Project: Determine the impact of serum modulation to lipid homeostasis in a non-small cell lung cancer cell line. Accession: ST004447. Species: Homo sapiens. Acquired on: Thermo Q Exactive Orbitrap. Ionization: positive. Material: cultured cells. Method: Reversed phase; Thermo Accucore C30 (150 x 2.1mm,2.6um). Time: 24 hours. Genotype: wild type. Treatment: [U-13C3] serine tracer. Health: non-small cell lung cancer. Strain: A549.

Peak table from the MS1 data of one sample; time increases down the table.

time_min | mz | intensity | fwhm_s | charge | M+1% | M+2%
20.47 | 526.501 | 8.0e4 | 27 | - | - | -
20.48 | 664.587 | 2.4e5 | 5 | 1 | 36 | -
20.48 | 655.566 | 2.1e5 | 6 | 1 | 42 | -
20.48 | 369.352 | 1.8e5 | 10 | - | - | -
20.48 | 798.682 | 1.7e5 | 6 | 1 | 60 | 94
20.48 | 820.664 | 9.6e4 | 6 | - | - | -
20.49 | 677.549 | 3.7e5 | 6 | 1 | 43 | -
20.49 | 780.589 | 1.2e5 | 9 | 1 | 43 | -
20.49 | 669.543 | 9.4e4 | 6 | - | - | -
20.49 | 700.623 | 7.9e4 | 5 | - | - | -
20.50 | 707.747 | 1.4e5 | 8 | - | - | -
20.50 | 627.533 | 7.9e4 | 5 | - | - | -
20.51 | 596.562 | 3.6e5 | 8 | 1 | 35 | -
20.51 | 601.517 | 2.8e5 | 6 | 1 | 38 | -
20.51 | 575.501 | 2.0e5 | 5 | 1 | 35 | -
20.51 | 570.544 | 1.4e5 | 11 | 1 | 51 | -
20.51 | 622.577 | 1.3e5 | 8 | - | - | -
20.52 | 361.274 | 1.9e5 | 6 | - | - | -
20.53 | 646.577 | 5.2e5 | 7 | 1 | 33 | -
20.53 | 706.744 | 2.8e5 | 8 | - | - | -
20.53 | 651.532 | 2.3e5 | 7 | 1 | 50 | -
20.53 | 477.464 | 8.6e4 | 27 | - | - | -
20.54 | 759.687 | 1.5e5 | 7 | 1 | 43 | -
20.54 | 784.622 | 1.2e5 | 14 | 1 | 54 | -
20.54 | 553.604 | 1.2e5 | 5 | - | - | -
20.54 | 689.717 | 9.7e4 | 6 | - | - | -
20.54 | 329.157 | 8.5e4 | 29 | - | - | -
20.54 | 407.270 | 7.7e4 | 27 | - | - | -
20.60 | 671.558 | 5.0e5 | 6 | 1 | 42 | -
20.60 | 857.683 | 1.4e5 | 23 | - | - | -
20.60 | 634.614 | 1.1e5 | 3 | - | - | -
20.60 | 537.507 | 9.5e4 | 58 | - | - | -
20.60 | 646.613 | 8.8e4 | 3 | - | - | -
20.61 | 367.321 | 4.1e5 | 6 | 1 | 26 | -
20.61 | 915.765 | 3.4e5 | 6 | 2 | 143 | -
20.61 | 823.667 | 1.8e5 | 13 | - | - | -
20.61 | 694.633 | 1.6e5 | 9 | - | - | -
20.61 | 619.507 | 1.4e5 | 3 | - | - | -
20.62 | 626.608 | 4.4e5 | 7 | 1 | 43 | -
20.62 | 784.666 | 4.1e5 | 10 | 1 | 55 | 16
20.62 | 631.566 | 1.9e5 | 8 | 1 | 48 | -
20.62 | 624.592 | 1.8e5 | 7 | - | - | -
20.62 | 915.265 | 1.7e5 | 6 | - | - | -
20.62 | 664.624 | 1.4e5 | 6 | - | - | -
20.62 | 760.622 | 1.4e5 | 9 | - | - | -
20.62 | 726.625 | 1.0e5 | 11 | - | - | -
20.62 | 908.632 | 8.6e4 | 3 | - | - | -
20.63 | 856.679 | 2.5e5 | 16 | - | - | -
20.63 | 748.665 | 1.9e5 | 6 | 1 | 48 | -
20.63 | 1226.086 | 1.8e5 | 5 | 1 | 76 | -
20.63 | 1158.059 | 1.8e5 | 6 | 1 | 98 | -
20.63 | 918.263 | 1.5e5 | 5 | - | - | -
20.63 | 825.673 | 9.6e4 | 12 | - | - | -
20.64 | 1132.043 | 3.7e5 | 4 | 1 | 66 | 28
20.64 | 597.546 | 3.3e5 | 5 | 1 | 34 | -
20.64 | 593.490 | 3.1e5 | 6 | 1 | 35 | -
20.64 | 1153.103 | 1.8e5 | 4 | 1 | 82 | -
20.64 | 753.621 | 1.8e5 | 6 | 1 | 53 | -
20.64 | 711.611 | 1.3e5 | 6 | - | - | -
20.64 | 1221.129 | 1.1e5 | 4 | 1 | 84 | -
20.64 | 362.217 | 7.7e4 | 22 | - | - | -
20.65 | 1200.069 | 5.6e5 | 5 | 1 | 84 | 34
20.65 | 1169.098 | 5.2e5 | 4 | 1 | 79 | 39
20.65 | 1195.114 | 3.9e5 | 5 | 1 | 96 | 43
20.65 | 1216.065 | 3.6e5 | 5 | 1 | 83 | 37
20.65 | 1127.087 | 3.0e5 | 5 | 1 | 81 | -
20.65 | 1211.108 | 2.9e5 | 4 | 1 | 73 | 33
20.65 | 1268.096 | 1.2e5 | 5 | 1 | 116 | -
20.65 | 482.954 | 1.0e5 | 4 | - | - | -
20.65 | 780.211 | 9.1e4 | 3 | - | - | -
20.65 | 972.249 | 8.6e4 | 11 | - | - | -
20.66 | 635.501 | 5.6e5 | 6 | 1 | 39 | -
20.66 | 1242.081 | 3.6e5 | 5 | 1 | 98 | 40
20.66 | 661.517 | 3.2e5 | 8 | 1 | 51 | -
20.66 | 1237.124 | 2.9e5 | 4 | 1 | 77 | 35
20.66 | 1232.181 | 2.0e5 | 5 | 1 | 82 | -
20.66 | 623.561 | 2.0e5 | 6 | - | - | -
20.66 | 630.332 | 1.2e5 | 21 | - | - | -
20.66 | 779.638 | 1.2e5 | 7 | - | - | -
20.66 | 827.673 | 1.2e5 | 19 | - | - | -
20.66 | 684.613 | 1.2e5 | 12 | - | - | -
20.66 | 1263.138 | 1.1e5 | 3 | - | - | -
20.66 | 882.695 | 8.0e4 | 6 | - | - | -
20.66 | 587.311 | 7.8e4 | 9 | - | - | -
20.67 | 656.582 | 6.0e5 | 10 | 1 | 47 | -
20.67 | 1274.191 | 2.5e5 | 5 | 1 | 87 | -
20.67 | 994.329 | 2.4e5 | 5 | 1 | 81 | 71
20.67 | 838.713 | 1.6e5 | 5 | - | - | -
20.67 | 236.222 | 1.2e5 | 883 | - | - | -
20.67 | 578.570 | 1.2e5 | 15 | - | - | -
20.67 | 824.671 | 9.3e4 | 7 | - | - | -
20.67 | 754.654 | 9.0e4 | 8 | - | - | -
20.68 | 800.653 | 5.6e5 | 20 | 1 | 44 | -
20.68 | 700.730 | 3.1e5 | 6 | 1 | 47 | -
20.68 | 636.656 | 2.9e5 | 5 | - | - | -
20.68 | 619.651 | 2.0e5 | 5 | 1 | 42 | -
20.68 | 676.648 | 1.7e5 | 6 | - | - | -
20.68 | 840.720 | 1.4e5 | 5 | - | - | -
20.68 | 1300.207 | 1.4e5 | 4 | 1 | 92 | -
20.69 | 693.628 | 1.7e5 | 4 | - | - | -
20.69 | 1279.352 | 8.3e4 | 7 | - | - | -
20.70 | 577.566 | 2.5e5 | 18 | - | - | -
20.70 | 674.608 | 1.3e5 | 7 | - | - | -
20.70 | 692.618 | 8.7e4 | 10 | - | - | -
20.70 | 830.661 | 2.0e5 | 26 | 1 | 46 | -
20.71 | 1156.347 | 1.7e5 | 6 | 1 | 111 | 95
20.71 | 695.693 | 1.1e5 | 4 | - | - | -
20.71 | 693.686 | 9.0e4 | 4 | - | - | -
20.71 | 1170.340 | 8.8e4 | 4 | 1 | 100 | -
20.72 | 654.603 | 3.1e5 | 6 | 1 | 46 | -
20.72 | 733.554 | 1.2e5 | 18 | - | - | -
20.73 | 1136.307 | 8.4e4 | 6 | - | - | -
20.74 | 940.854 | 1.2e5 | 7 | 1 | 61 | -
20.75 | 828.649 | 1.8e5 | 9 | 1 | 72 | -
20.76 | 945.809 | 1.1e5 | 7 | 1 | 66 | -
20.77 | 906.849 | 3.3e5 | 6 | 1 | 57 | 21
20.78 | 822.827 | 9.7e4 | 13 | - | - | -
20.79 | 952.775 | 3.4e5 | 5 | 2 | 119 | -
20.79 | 952.273 | 1.7e5 | 5 | - | - | -
20.79 | 632.636 | 1.4e5 | 5 | 1 | 47 | -
20.80 | 794.687 | 3.5e5 | 6 | 1 | 57 | 93
20.80 | 604.603 | 3.4e5 | 8 | 1 | 48 | -
20.81 | 644.595 | 2.7e5 | 8 | 1 | 51 | 81
20.81 | 606.609 | 2.6e5 | 6 | - | - | -
20.81 | 607.613 | 1.7e5 | 5 | - | - | -
20.81 | 634.641 | 1.6e5 | 4 | - | - | -
20.82 | 628.587 | 1.3e5 | 6 | - | - | -
20.82 | 407.269 | 8.1e4 | 123 | - | - | -
20.83 | 932.864 | 1.4e5 | 11 | - | - | -
20.84 | 549.417 | 7.8e4 | 11 | - | - | -
20.85 | 863.697 | 1.5e5 | 12 | 1 | 52 | -
20.85 | 830.709 | 1.1e5 | 5 | - | - | -
20.85 | 824.649 | 1.0e5 | 12 | - | - | -
20.86 | 806.711 | 1.4e5 | 10 | - | - | -
20.87 | 503.493 | 1.6e5 | 22 | 1 | 36 | -
20.87 | 918.693 | 1.3e5 | 12 | - | - | -
20.87 | 804.704 | 1.2e5 | 10 | - | - | -
20.87 | 832.717 | 1.1e5 | 4 | - | - | -
20.88 | 854.696 | 9.9e4 | 12 | - | - | -
20.89 | 805.708 | 2.7e5 | 12 | - | - | -
20.89 | 522.561 | 1.4e5 | 5 | - | - | -
20.90 | 620.576 | 2.2e5 | 5 | 1 | 46 | -
20.90 | 852.647 | 2.1e5 | 6 | - | - | -
20.90 | 938.837 | 1.3e5 | 6 | - | - | -
20.90 | 933.867 | 9.9e4 | 11 | - | - | -
20.90 | 919.696 | 8.7e4 | 12 | - | - | -
20.91 | 803.672 | 6.0e5 | 12 | 1 | 30 | -
20.91 | 776.653 | 5.0e5 | 12 | 1 | 48 | -
20.92 | 897.714 | 4.5e5 | 17 | 1 | 29 | -
20.92 | 854.655 | 3.3e5 | 6 | 1 | 61 | -
20.92 | 813.684 | 3.0e5 | 12 | - | - | -
20.92 | 892.676 | 2.9e5 | 12 | 1 | 59 | -
20.92 | 922.660 | 1.1e5 | 16 | 1 | 66 | -
20.92 | 924.269 | 9.2e4 | 36 | - | - | -
20.92 | 754.657 | 9.0e4 | 5 | - | - | -
20.93 | 651.649 | 3.3e5 | 5 | - | - | -
20.93 | 920.710 | 2.9e5 | 12 | 1 | 61 | -
20.93 | 866.661 | 2.6e5 | 15 | 1 | 79 | -
20.93 | 1069.348 | 2.2e5 | 5 | 1 | 85 | 54
20.93 | 650.645 | 2.2e5 | 5 | - | - | -
20.93 | 853.653 | 2.0e5 | 9 | - | - | -
20.93 | 1068.347 | 1.8e5 | 5 | - | - | -
20.93 | 853.686 | 1.6e5 | 12 | - | - | -
20.93 | 873.703 | 1.5e5 | 10 | - | - | -
20.93 | 563.534 | 8.7e4 | 39 | - | - | -
20.94 | 674.632 | 2.7e5 | 6 | 1 | 48 | -
20.94 | 895.641 | 1.7e5 | 13 | 1 | 72 | -
20.94 | 851.251 | 8.1e4 | 25 | - | - | -
20.94 | 240.232 | 7.9e4 | 177 | - | - | -
20.95 | 630.618 | 6.1e5 | 6 | 1 | 46 | 25
20.95 | 670.611 | 5.1e5 | 6 | 1 | 54 | -
20.95 | 989.783 | 4.2e5 | 6 | 2 | 155 | -
20.95 | 989.282 | 2.2e5 | 6 | - | - | -
20.95 | 906.672 | 1.2e5 | 13 | - | - | -
20.95 | 778.659 | 8.4e4 | 10 | - | - | -
20.95 | 782.567 | 7.9e4 | 12 | - | - | -
20.95 | 924.665 | 7.8e4 | 11 | - | - | -
20.96 | 1230.365 | 1.5e5 | 6 | - | - | -
20.96 | 878.699 | 9.6e4 | 12 | - | - | -
20.96 | 838.183 | 7.7e4 | 6 | - | - | -
20.97 | 820.716 | 2.5e5 | 10 | - | - | -
20.97 | 1231.366 | 1.9e5 | 6 | 1 | 105 | 82
20.97 | 803.637 | 1.5e5 | 19 | - | - | -
20.97 | 839.187 | 1.1e5 | 6 | - | - | -
20.97 | 1244.359 | 9.3e4 | 3 | 1 | 79 | -
20.97 | 322.185 | 9.2e4 | 208 | - | - | -
20.97 | 718.574 | 7.9e4 | 16 | - | - | -
20.98 | 907.675 | 9.8e4 | 13 | - | - | -
20.98 | 905.668 | 8.5e4 | 9 | - | - | -
20.98 | 477.464 | 8.4e4 | 33 | - | - | -
20.98 | 542.391 | 8.1e4 | 26 | - | - | -
20.99 | 818.665 | 4.7e5 | 15 | - | - | -
20.99 | 804.640 | 3.9e5 | 15 | 1 | 40 | -
20.99 | 778.801 | 2.0e5 | 9 | 1 | 59 | -
20.99 | 628.587 | 1.5e5 | 6 | 1 | 44 | -
20.99 | 637.624 | 1.4e5 | 4 | 1 | 64 | -
20.99 | 897.647 | 1.1e5 | 14 | 1 | 56 | -
20.99 | 922.720 | 8.5e4 | 10 | - | - | -
21.00 | 802.634 | 2.0e5 | 17 | - | - | -
21.00 | 569.549 | 1.4e5 | 5 | - | - | -
